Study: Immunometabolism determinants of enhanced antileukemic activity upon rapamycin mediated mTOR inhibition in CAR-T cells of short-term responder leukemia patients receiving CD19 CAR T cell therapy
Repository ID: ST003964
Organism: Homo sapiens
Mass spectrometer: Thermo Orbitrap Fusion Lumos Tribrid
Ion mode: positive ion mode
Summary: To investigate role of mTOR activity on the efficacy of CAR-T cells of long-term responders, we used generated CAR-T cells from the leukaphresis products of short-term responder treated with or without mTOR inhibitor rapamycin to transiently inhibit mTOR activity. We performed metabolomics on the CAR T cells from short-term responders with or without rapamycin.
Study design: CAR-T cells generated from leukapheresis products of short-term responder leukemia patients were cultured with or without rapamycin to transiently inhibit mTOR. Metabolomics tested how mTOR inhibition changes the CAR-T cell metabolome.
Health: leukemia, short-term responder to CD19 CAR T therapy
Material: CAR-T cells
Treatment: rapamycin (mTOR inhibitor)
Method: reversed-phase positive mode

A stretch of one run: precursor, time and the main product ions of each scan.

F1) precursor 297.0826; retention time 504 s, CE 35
58.8943 9
73.0466 86
85.1059 10
91.0572 100
91.9634 11
124.1411 10
141.0910 11
146.8286 10
225.0430 23
265.0177 11
266.9992 30
281.0509 68
283.0303 94
284.0309 10

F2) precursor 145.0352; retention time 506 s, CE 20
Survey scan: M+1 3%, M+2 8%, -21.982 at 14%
43.0177 3
62.9288 3
75.0258 3
85.0282 4
99.0438 7
103.9553 11
104.0084 19
116.9659 10
121.9659 19
122.0190 100

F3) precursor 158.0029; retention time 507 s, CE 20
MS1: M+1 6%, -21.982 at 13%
55.9342 10
78.9968 21
95.0854 4
96.9609 7
97.0074 21
106.9917 100
111.9681 23
114.9712 11
116.9660 4
125.0023 43
135.9452 4
139.9821 4

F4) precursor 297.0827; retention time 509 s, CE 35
60.0636 9
73.0466 83
91.0572 78
105.1185 10
149.9439 10
207.7713 10
225.0427 25
265.0194 16
266.9989 30
281.0510 45
283.0299 100

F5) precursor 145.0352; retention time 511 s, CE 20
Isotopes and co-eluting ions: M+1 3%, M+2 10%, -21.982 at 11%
62.9289 5
99.0438 6
103.9554 13
104.0084 19
116.9660 6
121.9659 25
122.0190 100

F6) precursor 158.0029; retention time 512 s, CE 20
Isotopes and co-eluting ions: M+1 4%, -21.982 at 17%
55.9342 8
78.9968 22
95.0853 5
96.9608 6
97.0073 23
106.9917 100
111.9680 22
114.9712 11
116.9665 3
125.0023 45
139.9822 3

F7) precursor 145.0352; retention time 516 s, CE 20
62.9288 5
99.0438 4
103.9553 12
104.0084 19
116.9659 5
121.9659 24
122.0189 100

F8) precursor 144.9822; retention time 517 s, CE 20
62.9289 5
85.0282 3
99.0438 5
103.9553 13
104.0085 20
116.9659 4
121.9659 24
122.0190 100

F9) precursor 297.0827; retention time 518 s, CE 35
69.0696 20
73.0465 100
84.9595 16
90.0932 18
91.0571 97
94.9574 17
110.0897 16
162.1323 15
187.0379 14
218.1012 14
225.0421 18
240.7692 16
264.9458 15
266.9987 39
281.0508 57
283.0294 75

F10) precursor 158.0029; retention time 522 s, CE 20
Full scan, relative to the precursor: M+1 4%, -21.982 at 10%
55.9342 6
78.9968 27
96.9608 4
97.0073 21
106.9917 100
111.9682 11
114.9712 10
116.9661 4
125.0023 46
139.9819 4
158.0024 3

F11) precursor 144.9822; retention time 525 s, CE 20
62.9289 6
103.9554 18
104.0085 19
121.9660 32
122.0190 100

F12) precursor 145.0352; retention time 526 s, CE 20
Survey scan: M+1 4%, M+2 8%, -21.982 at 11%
62.9288 5
99.0438 3
103.9553 16
104.0084 19
121.9659 26
122.0190 100

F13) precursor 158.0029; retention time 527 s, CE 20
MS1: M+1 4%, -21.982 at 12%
55.9342 8
78.9968 26
90.9475 3
96.9608 5
97.0074 21
106.9917 100
111.9680 9
114.9713 9
125.0023 46

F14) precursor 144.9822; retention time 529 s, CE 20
62.9288 6
99.0438 3
103.9553 17
104.0084 19
121.9659 31
122.0190 100

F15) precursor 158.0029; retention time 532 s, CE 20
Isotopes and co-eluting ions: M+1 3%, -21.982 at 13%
55.9342 7
78.9968 22
95.0854 5
96.9607 5
97.0074 17
106.9918 100
111.9682 5
114.9714 9
116.9660 3
125.0023 46

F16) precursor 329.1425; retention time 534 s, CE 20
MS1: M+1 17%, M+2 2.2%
98.9839 34
133.0839 26
174.9921 8
176.9891 4
179.0895 100

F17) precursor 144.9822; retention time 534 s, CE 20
62.9288 6
103.9553 18
104.0084 21
121.9659 32
122.0190 100

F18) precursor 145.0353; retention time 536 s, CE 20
62.9289 6
99.0439 3
103.9554 21
104.0085 20
121.9660 37
122.0190 100

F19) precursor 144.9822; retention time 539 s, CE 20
62.9288 6
103.9553 18
104.0084 19
121.9659 35
122.0190 100

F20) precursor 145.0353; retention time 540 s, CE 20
62.9288 7
103.9553 20
104.0084 18
121.9659 41
122.0190 100

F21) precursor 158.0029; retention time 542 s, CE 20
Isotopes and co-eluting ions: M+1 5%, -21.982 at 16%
55.9342 6
56.9647 3
78.9968 25
95.0852 5
96.9606 5
97.0074 18
102.0912 5
106.9917 100
114.9712 9
125.0022 46
135.9448 3

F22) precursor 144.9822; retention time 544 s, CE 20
62.9289 6
103.9554 20
104.0085 19
121.9659 38
122.0190 100

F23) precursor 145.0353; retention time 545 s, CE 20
62.9288 8
103.9553 24
104.0084 18
121.9659 47
122.0189 100

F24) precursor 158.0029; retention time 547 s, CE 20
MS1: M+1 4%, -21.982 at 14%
42.0337 5
55.9343 4
56.9646 7
59.0674 7
61.0830 6
78.9968 21
95.0853 4
96.9605 4
97.0074 18
97.9910 10
105.0249 5
106.9917 100
111.0389 16
111.9681 3
114.0301 5
114.9711 8
120.0443 4
125.0022 35

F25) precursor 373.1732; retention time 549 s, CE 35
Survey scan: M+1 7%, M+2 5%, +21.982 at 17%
73.0467 8
91.0572 9
112.0993 18
117.0640 4
161.0902 5
179.1008 23
192.0561 7
221.0952 100
222.0986 4
237.0902 3
239.1058 41
246.1668 4
355.1621 10

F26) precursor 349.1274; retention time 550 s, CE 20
197.0490 100
215.0600 16
284.1281 5
286.0762 6
293.1003 3
304.0869 4
329.1210 19

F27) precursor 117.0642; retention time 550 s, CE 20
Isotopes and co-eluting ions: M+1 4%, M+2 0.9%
58.0277 5
59.0674 100
72.0708 5
88.0657 78
117.0639 10

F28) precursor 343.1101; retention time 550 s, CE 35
146.0390 8
164.0495 5
173.0216 14
191.0322 75
209.0427 100
227.0534 16

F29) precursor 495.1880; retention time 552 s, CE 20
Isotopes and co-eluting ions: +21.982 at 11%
343.1096 100

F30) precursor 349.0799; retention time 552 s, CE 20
197.0491 100
215.0600 16
284.1281 5
286.0762 4
304.0868 3
329.1211 17

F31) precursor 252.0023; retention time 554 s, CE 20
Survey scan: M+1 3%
46.9019 27
98.9839 67
104.1069 100
129.9894 55
132.0052 29
161.0031 60
175.9952 79
179.0141 46
179.8129 28
188.9983 35
207.0081 29
229.0111 33

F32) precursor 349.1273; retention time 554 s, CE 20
197.0490 100
215.0600 23
259.0929 4
284.1288 6
286.0764 8
293.0998 5
304.0866 8
329.1214 21

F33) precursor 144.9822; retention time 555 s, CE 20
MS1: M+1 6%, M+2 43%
62.9288 10
103.9554 29
104.0084 20
121.9659 56
122.0190 100
131.9613 3

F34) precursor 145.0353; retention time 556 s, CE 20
62.9288 9
103.9553 28
104.0084 20
121.9659 55
122.0190 100
131.9614 4

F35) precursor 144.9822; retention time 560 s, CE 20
62.9289 11
103.9553 31
104.0084 19
121.9659 58
122.0190 100
131.9615 3

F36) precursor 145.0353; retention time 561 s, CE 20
62.9289 10
103.9554 29
104.0085 19
121.9659 59
122.0190 100
131.9615 4

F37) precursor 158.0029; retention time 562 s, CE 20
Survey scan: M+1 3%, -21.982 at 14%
55.9342 7
56.9646 4
61.0831 3
78.9968 17
97.0073 17
97.9912 5
102.0911 3
106.9917 100
111.0389 3
112.0751 3
114.9714 5
125.0023 40

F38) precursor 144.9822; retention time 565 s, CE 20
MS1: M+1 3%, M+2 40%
62.9289 11
103.9554 33
104.0085 19
121.9659 64
122.0190 100
131.9615 5

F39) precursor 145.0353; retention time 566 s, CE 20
62.9289 13
103.9553 38
104.0084 21
121.9659 70
122.0190 100
131.9614 5

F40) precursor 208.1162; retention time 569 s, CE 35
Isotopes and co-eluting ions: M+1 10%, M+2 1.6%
42.0337 8
84.9595 53
102.9700 4
104.0574 14
108.0522 9
121.0839 100
132.0523 9
162.1103 4
